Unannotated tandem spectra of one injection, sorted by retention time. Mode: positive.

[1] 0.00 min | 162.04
55.934 4
57.933 27
58.940 9
70.066 5
71.932 4
72.937 11
73.028 100
98.960 8
99.968 18
116.070 41
144.060 6

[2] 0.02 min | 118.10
55.934 31
58.065 47
59.073 14
71.929 36
72.937 100
89.939 22

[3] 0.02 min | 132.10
55.935 16
71.930 5
72.935 27
73.937 7
89.939 7
90.903 100
90.939 8
113.957 8

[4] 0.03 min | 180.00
55.932 55
105.070 100
162.102 62

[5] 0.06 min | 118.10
55.934 33
57.936 5
58.065 59
59.073 16
71.929 26
72.937 100
89.939 15
98.961 8
99.970 5

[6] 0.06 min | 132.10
55.934 13
71.930 10
72.937 18
73.938 6
89.942 8
90.903 100
90.941 5

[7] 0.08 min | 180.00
55.935 61
92.896 20
120.958 22
133.910 47
134.061 70
151.923 100

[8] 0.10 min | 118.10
55.934 36
56.942 5
58.065 56
59.072 14
71.930 29
72.937 100
89.940 15
98.959 4

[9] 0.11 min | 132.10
55.935 14
62.929 5
71.928 5
72.937 24
73.937 9
89.942 4
90.903 100

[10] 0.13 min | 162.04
55.933 4
57.934 21
58.941 6
70.067 11
72.936 9
73.028 100
89.945 6
98.962 19
99.972 26
116.070 40
126.894 7
133.904 6
133.911 9
134.079 6
144.063 21

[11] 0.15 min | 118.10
55.934 33
56.940 7
57.935 9
58.065 60
58.943 4
59.073 14
71.929 35
72.936 100
89.940 21
98.961 4

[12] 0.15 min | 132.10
55.933 10
56.941 4
67.935 6
71.928 8
72.934 18
73.938 6
89.943 8
90.903 100
113.960 6

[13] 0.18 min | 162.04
53.937 6
55.933 5
57.935 25
58.942 16
70.066 12
70.937 5
73.028 100
84.940 12
98.960 36
99.967 25
116.070 27
143.932 10

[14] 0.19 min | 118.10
55.934 46
57.937 7
58.065 74
58.946 5
59.073 17
71.929 32
72.937 100
89.939 22
98.963 5

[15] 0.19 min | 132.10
55.934 22
56.936 4
62.931 5
71.928 7
72.936 25
73.937 13
89.942 5
90.903 100
90.942 8
113.961 5

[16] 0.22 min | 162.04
55.933 20
57.934 28
58.940 14
70.062 14
73.028 100
97.968 11
98.936 8
98.960 71
99.967 17
116.072 50
126.971 14

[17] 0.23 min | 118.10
55.934 37
56.943 6
58.065 63
59.072 13
71.928 40
72.937 100
89.939 22

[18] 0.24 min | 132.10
55.934 16
67.936 6
71.929 8
72.937 20
73.936 7
89.939 5
90.903 100
113.953 5

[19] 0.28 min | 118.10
55.933 27
57.934 9
58.064 63
59.072 12
71.929 31
72.937 100
89.940 22

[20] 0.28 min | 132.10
55.934 17
71.930 4
72.937 18
73.936 9
89.940 8
90.903 100
113.956 5

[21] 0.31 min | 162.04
55.934 10
57.932 20
58.942 6
70.064 6
72.934 5
73.028 100
84.946 6
85.939 6
98.960 23
99.970 22
116.072 22
133.908 6
143.961 6

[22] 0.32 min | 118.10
55.934 39
57.935 9
58.064 70
59.072 15
71.929 37
72.936 100
89.940 21

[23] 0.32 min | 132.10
55.933 11
56.935 4
71.928 8
72.935 24
89.939 5
90.903 100
102.954 5
113.957 5

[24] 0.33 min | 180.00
55.935 100

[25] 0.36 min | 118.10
55.934 31
57.936 7
58.065 75
59.073 21
71.929 34
72.937 100
89.940 21

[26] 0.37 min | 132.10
55.934 15
71.930 6
72.936 21
73.936 9
89.940 5
90.903 100

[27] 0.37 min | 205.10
114.950 100

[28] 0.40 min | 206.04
164.903 100

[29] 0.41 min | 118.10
55.933 31
56.943 5
58.065 93
59.073 15
71.929 39
72.937 100
89.939 27
98.964 7

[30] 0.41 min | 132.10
55.932 12
71.928 7
72.935 20
73.936 9
89.942 9
90.903 100
103.960 6
113.956 11

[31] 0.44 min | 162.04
57.933 25
58.942 10
70.065 14
73.029 100
98.962 25
99.971 37
116.069 29
126.970 9
134.063 4

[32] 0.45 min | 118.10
55.934 22
58.065 80
59.073 13
71.928 31
72.937 100
89.941 16
100.946 5

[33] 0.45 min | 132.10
55.934 14
62.931 5
71.930 8
72.937 24
73.937 14
90.903 100
90.942 4
113.957 6

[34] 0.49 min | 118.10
55.934 31
57.934 11
58.065 99
58.944 4
59.072 22
71.929 41
72.936 100
89.938 25

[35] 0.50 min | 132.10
55.933 14
71.929 7
72.935 25
73.937 9
89.938 10
90.903 100
113.955 7
113.965 7

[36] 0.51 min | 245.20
126.871 100

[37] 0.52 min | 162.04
55.933 5
57.934 28
58.943 11
70.069 8
73.028 100
98.961 30
99.968 21
116.068 18
116.079 7
126.967 7
134.079 28
143.960 8
144.065 8

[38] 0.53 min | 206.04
55.932 100

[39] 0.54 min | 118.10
55.934 30
56.944 6
57.937 5
58.065 88
59.073 29
71.929 30
72.937 100
89.940 25

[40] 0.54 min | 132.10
55.934 13
71.928 8
72.934 27
73.937 12
89.938 6
90.903 100
90.940 8
113.961 7

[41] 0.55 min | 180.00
134.063 100

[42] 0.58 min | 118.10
55.934 36
57.939 7
58.065 82
59.073 17
71.930 30
72.937 100
89.940 28

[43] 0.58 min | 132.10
55.935 14
71.930 4
72.934 36
73.937 9
90.903 100
113.957 10

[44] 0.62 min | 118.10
55.935 35
56.943 5
58.065 100
59.073 25
71.929 31
72.937 91
89.939 15

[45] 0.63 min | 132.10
55.934 11
62.929 4
71.929 9
72.935 23
73.937 7
89.939 9
90.903 100
113.954 6

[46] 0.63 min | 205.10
117.937 51
205.098 100

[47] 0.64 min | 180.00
108.080 100

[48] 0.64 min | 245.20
185.890 100

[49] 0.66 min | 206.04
55.938 100

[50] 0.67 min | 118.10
55.934 32
56.941 9
58.066 83
59.072 20
71.929 33
72.936 100
89.939 28

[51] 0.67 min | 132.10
55.933 19
56.934 4
71.927 6
72.937 33
73.936 10
89.940 7
90.903 100
90.940 7
113.959 5

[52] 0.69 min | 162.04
57.935 27
58.942 13
70.065 8
70.939 7
73.028 100
74.937 5
98.959 18
99.969 18
116.071 39
144.064 16

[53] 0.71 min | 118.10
55.934 34
57.935 5
58.065 93
59.073 17
71.928 36
72.085 5
72.936 100
89.939 40

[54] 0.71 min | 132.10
55.934 11
62.928 4
71.928 6
72.935 12
73.937 12
89.940 8
90.903 100

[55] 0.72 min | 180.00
55.932 100

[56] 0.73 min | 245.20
245.081 41
245.103 100

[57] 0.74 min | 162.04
56.939 9
57.933 34
58.947 5
73.028 100
85.939 9
98.963 18
99.969 28
99.980 7
116.071 37
126.963 12
127.980 13

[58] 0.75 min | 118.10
55.933 36
57.935 4
58.065 100
59.073 28
71.928 51
72.937 99
89.941 25

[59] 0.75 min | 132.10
55.933 13
71.928 6
72.935 21
73.937 13
90.903 100
90.941 7

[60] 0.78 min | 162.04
55.935 28
56.940 5
57.934 34
58.941 9
71.933 10
73.028 100
85.940 14
98.939 6
98.955 6
98.962 22
99.967 39
116.069 54
126.964 10

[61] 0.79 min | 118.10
55.933 25
57.891 5
57.936 9
58.066 82
58.941 8
59.071 30
71.930 48
72.937 100
89.939 25
99.969 4

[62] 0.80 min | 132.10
55.934 14
56.934 4
62.928 5
71.930 12
72.936 25
73.936 14
90.903 100
113.955 8

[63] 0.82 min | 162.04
55.933 12
57.935 28
58.943 11
70.066 5
72.936 7
73.028 100
82.014 9
98.963 16
99.969 12
102.943 5
102.952 8
116.069 32
116.971 4
120.953 4
133.913 4

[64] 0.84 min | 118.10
55.934 33
56.941 4
57.935 7
58.065 81
58.952 15
59.073 20
71.929 28
72.937 100
89.939 21

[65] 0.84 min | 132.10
55.934 17
56.933 4
62.927 6
67.937 4
71.928 17
72.937 29
73.937 7
89.940 8
90.902 100
90.939 8
113.962 5

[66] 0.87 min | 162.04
57.938 5
58.943 8
69.982 13
70.065 27
73.028 100
76.955 5
82.013 18
98.962 14
99.969 10
102.943 25
115.989 7
116.026 6
116.069 49
116.968 8
120.955 11
134.070 4
148.943 4

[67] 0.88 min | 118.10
55.934 28
58.065 59
58.953 31
59.073 17
71.929 44
72.937 100
89.938 24
99.985 4

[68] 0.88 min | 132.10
55.935 35
56.936 9
61.930 6
62.935 4
71.931 27
72.935 53
73.939 56
74.936 5
89.936 13
90.904 100
90.940 8
113.953 6

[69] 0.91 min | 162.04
57.932 14
70.063 22
73.029 100
98.963 6
116.074 30

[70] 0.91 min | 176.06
65.041 100

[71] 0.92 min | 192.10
55.933 72
192.100 100

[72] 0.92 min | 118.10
55.934 19
58.065 100
71.931 19
72.938 44
72.947 16

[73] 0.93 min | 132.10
84.078 100

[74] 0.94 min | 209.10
90.975 100

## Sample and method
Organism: Mus musculus
Mass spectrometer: ABI Sciex 5600 TripleTOF
Study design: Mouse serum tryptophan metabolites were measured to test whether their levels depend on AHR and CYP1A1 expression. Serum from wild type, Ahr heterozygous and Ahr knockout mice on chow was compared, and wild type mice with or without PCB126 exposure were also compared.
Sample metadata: material: serum; genotype: wild type; treatment: none (chow diet); chromatography: Reversed phase; ACQUITY UPLC BEH C18 (100 x 2.1mm,1.7um)
Title: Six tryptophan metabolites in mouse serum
